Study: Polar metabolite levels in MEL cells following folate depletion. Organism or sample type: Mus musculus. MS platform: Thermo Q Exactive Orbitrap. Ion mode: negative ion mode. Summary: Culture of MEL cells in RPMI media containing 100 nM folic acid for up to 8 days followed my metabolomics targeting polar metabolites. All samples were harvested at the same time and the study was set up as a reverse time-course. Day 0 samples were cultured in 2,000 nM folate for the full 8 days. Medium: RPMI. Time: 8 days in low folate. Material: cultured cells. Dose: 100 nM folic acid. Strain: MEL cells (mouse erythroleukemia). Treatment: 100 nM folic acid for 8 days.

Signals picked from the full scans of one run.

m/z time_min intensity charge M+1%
310.936 19.13 1.3e6 - -
683.445 19.13 1.2e6 - -
838.064 19.13 1.2e6 - -
416.901 19.13 9.9e5 - -
767.420 19.13 9.7e5 - -
983.679 19.13 9.4e5 - -
343.898 19.13 9.2e5 - -
860.054 19.13 9.1e5 - -
772.251 19.13 7.7e5 2 55
758.760 19.13 7.6e5 - -
482.872 19.13 6.2e5 - -
122.973 19.13 6.2e5 - -
792.247 19.13 6.0e5 2 56
825.233 19.13 5.8e5 - -
101.989 19.13 5.7e5 - -
347.887 19.15 2.9e7 - -
367.883 19.15 2.7e7 1 5
166.958 19.15 1.8e7 1 3
140.978 19.15 1.2e7 1 2
184.968 19.15 7.6e6 1 4
312.915 19.15 4.9e6 - -
368.385 19.15 2.6e6 2 57
204.971 19.15 2.3e6 - -
754.089 19.15 1.6e6 - -
802.742 19.15 1.3e6 - -
560.319 19.15 1.1e6 - -
696.775 19.15 8.0e5 - -
80.012 19.15 7.9e5 - -
145.984 19.18 1.6e6 - -
732.096 19.18 1.3e6 - -
230.937 19.18 1.2e6 - -
580.315 19.20 7.8e5 - -
124.972 19.20 7.5e5 - -
614.805 19.20 5.8e5 - -
652.793 19.22 1.2e6 - -
507.837 19.22 9.6e5 - -
182.989 19.27 5.3e5 - -
84.009 19.37 6.5e5 - -
94.981 19.39 3.1e6 - -
138.942 19.44 8.8e5 - -
94.981 19.51 3.1e6 - -
355.874 19.51 8.0e5 1 8
408.856 19.51 6.6e5 1 14
375.870 19.51 5.9e5 - -
456.836 19.53 8.5e5 1 6
100.986 19.56 1.9e7 - -
350.871 19.56 2.0e6 1 4
416.843 19.56 1.8e6 1 6
310.879 19.58 2.9e6 1 3
244.906 19.61 5.1e6 1 2
204.914 19.63 9.9e6 1 2
366.845 19.63 1.1e6 - -
432.817 19.63 8.3e5 1 7
326.853 19.65 2.0e6 1 3
448.791 19.65 6.1e5 1 8
260.880 19.68 3.7e6 1 2
72.970 19.68 3.1e6 - -
382.819 19.68 8.3e5 1 5
94.993 19.68 6.3e5 - -
138.942 19.70 9.7e6 1 1
182.932 19.70 3.3e6 1 2
156.952 19.70 9.7e5 - -
342.827 19.73 2.0e6 1 4
398.793 19.73 9.6e5 - -
200.942 19.73 8.9e5 - -
220.888 19.75 1.3e7 1 2
480.739 19.75 6.7e5 1 6
72.970 19.78 6.0e6 - -
320.845 19.80 1.3e6 - -
496.713 19.85 8.9e5 1 7
116.960 19.87 4.0e7 - -
160.950 19.87 1.6e7 1 2
276.854 19.87 5.3e6 - -
358.801 19.87 2.9e6 1 3
200.904 19.87 1.5e6 - -
414.767 19.87 1.1e6 1 5
278.852 19.87 1.1e6 - -
139.976 19.87 1.0e6 - -
244.906 19.87 9.6e5 - -
188.940 19.87 6.4e5 - -
420.801 19.87 6.2e5 - -
458.757 19.87 5.4e5 - -
118.958 19.90 3.0e6 1 1
95.986 19.90 9.3e5 - -
298.862 19.92 1.1e6 1 5
376.773 19.92 9.8e5 1 5
74.968 19.92 5.9e5 - -
236.862 19.95 2.2e7 1 3
154.916 19.95 1.3e7 1 1
72.970 19.95 7.1e6 - -
292.828 19.95 4.8e6 - -
336.819 19.95 4.7e6 1 4
436.775 19.95 1.7e6 1 6
430.741 19.95 1.1e6 1 4
512.687 19.95 8.7e5 1 6
474.731 19.95 7.2e5 1 6
294.827 19.97 1.4e6 1 3
198.906 19.99 9.7e6 - -
374.775 19.99 2.8e6 1 4
260.906 19.99 1.3e6 - -
216.916 19.99 1.1e6 1 4
138.942 20.07 5.8e6 - -
204.914 20.07 3.1e6 - -
260.880 20.07 2.1e6 - -
122.968 20.07 8.0e5 - -
326.853 20.07 7.5e5 - -
244.906 20.07 6.5e5 - -
382.819 20.07 5.5e5 - -
95.986 20.11 6.5e5 - -
72.970 20.14 5.4e6 - -
94.981 20.34 2.7e6 - -
94.993 20.49 8.8e5 - -
94.981 20.64 2.5e6 - -
94.993 20.64 9.2e5 - -
94.981 20.82 2.3e6 - -
